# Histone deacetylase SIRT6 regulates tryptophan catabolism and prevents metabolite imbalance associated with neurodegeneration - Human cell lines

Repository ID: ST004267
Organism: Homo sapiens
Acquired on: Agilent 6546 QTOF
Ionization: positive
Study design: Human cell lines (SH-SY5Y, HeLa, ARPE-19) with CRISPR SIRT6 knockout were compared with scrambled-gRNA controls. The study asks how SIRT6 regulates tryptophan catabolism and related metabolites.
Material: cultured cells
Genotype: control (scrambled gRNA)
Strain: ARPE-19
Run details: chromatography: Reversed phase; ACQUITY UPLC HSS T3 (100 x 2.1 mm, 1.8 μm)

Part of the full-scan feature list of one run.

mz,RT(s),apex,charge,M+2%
115.039,252,1.3e5,-,-
117.091,252,5.3e4,-,-
133.049,252,3.1e4,-,-
155.031,252,2.4e4,-,-
249.126,252,2.1e4,-,-
170.081,253,1.5e5,1,-
176.074,253,5.8e4,-,-
281.112,253,5.7e4,1,-
246.127,254,4.2e4,-,-
564.196,255,7.6e4,2,-
332.217,255,2.9e4,1,-
223.107,258,1.2e5,1,-
417.245,258,1.1e5,1,-
196.096,258,8.3e4,1,-
354.076,258,3.2e4,1,-
225.120,258,3.2e4,-,-
194.117,259,4.5e4,-,-
59.049,260,1.1e5,-,-
135.101,260,1.0e5,1,-
152.128,260,7.4e4,1,-
173.057,260,6.8e4,1,-
117.091,260,6.4e4,-,-
301.125,260,2.4e4,-,-
276.180,260,1.9e4,-,-
244.154,260,1.9e4,-,-
201.073,262,4.0e4,-,-
306.147,262,2.8e4,-,-
285.051,262,1.9e4,-,-
166.159,262,1.9e4,-,-
332.091,263,6.0e4,-,-
384.083,263,4.6e4,1,-
362.101,263,1.8e4,-,-
100.112,264,4.0e4,-,-
211.105,264,1.8e4,-,-
101.059,265,5.1e4,-,-
119.070,265,2.0e4,-,-
55.054,265,1.8e4,-,-
344.181,265,1.8e4,1,-
274.164,267,7.7e4,1,-
334.154,267,3.2e4,-,-
301.976,268,4.0e4,-,-
231.170,269,1.7e5,-,-
617.727,269,1.8e4,2,-
373.207,272,2.7e4,1,-
322.136,272,2.5e4,1,-
90.976,273,5.5e4,-,-
401.202,273,3.5e4,1,-
187.094,273,3.0e4,-,-
219.134,273,2.1e4,-,-
218.138,274,2.7e4,-,-
208.133,275,1.5e5,1,-
304.149,275,2.7e4,-,-
269.110,278,4.0e4,-,-
203.139,279,1.1e5,1,-
243.133,280,1.1e5,1,-
283.126,282,4.4e4,1,-
146.060,282,2.0e4,-,-
300.191,283,3.5e4,1,-
578.923,283,3.4e4,1,-
261.155,283,2.8e4,-,-
436.228,284,4.5e4,1,-
225.048,284,3.1e4,-,-
607.921,284,2.8e4,-,-
307.165,284,2.3e4,-,-
234.079,285,9.9e4,1,5
238.107,288,5.2e4,-,-
218.138,289,9.5e4,1,-
161.092,289,2.2e4,-,-
302.196,290,4.9e4,1,-
264.126,292,9.9e4,1,6
146.027,292,5.8e4,-,-
254.117,292,3.8e4,1,-
453.110,292,2.1e4,1,-
227.058,292,1.8e4,-,-
332.181,294,1.3e5,1,3
115.039,294,5.9e4,-,-
155.031,294,2.1e4,-,-
254.136,295,7.0e4,1,-
257.247,297,2.8e4,-,-
246.144,297,1.9e4,-,-
199.094,298,2.3e4,-,-
364.117,299,2.5e4,-,-
608.255,300,7.5e4,1,9
203.139,302,2.1e4,-,-
606.919,303,1.5e5,-,-
366.165,303,2.7e4,1,-
140.143,304,3.5e4,1,-
174.022,305,2.6e4,-,-
312.131,307,4.2e4,3,-
74.032,307,1.8e4,-,-
186.058,308,5.8e4,1,7
146.117,309,8.2e4,1,-
122.096,312,6.0e4,-,-
304.150,312,3.5e4,-,-
172.956,313,2.6e4,-,-
124.073,313,2.2e4,-,-
102.091,314,3.4e4,-,-
234.079,314,3.4e4,1,-
239.148,315,1.3e5,1,-
256.175,315,9.2e4,1,-
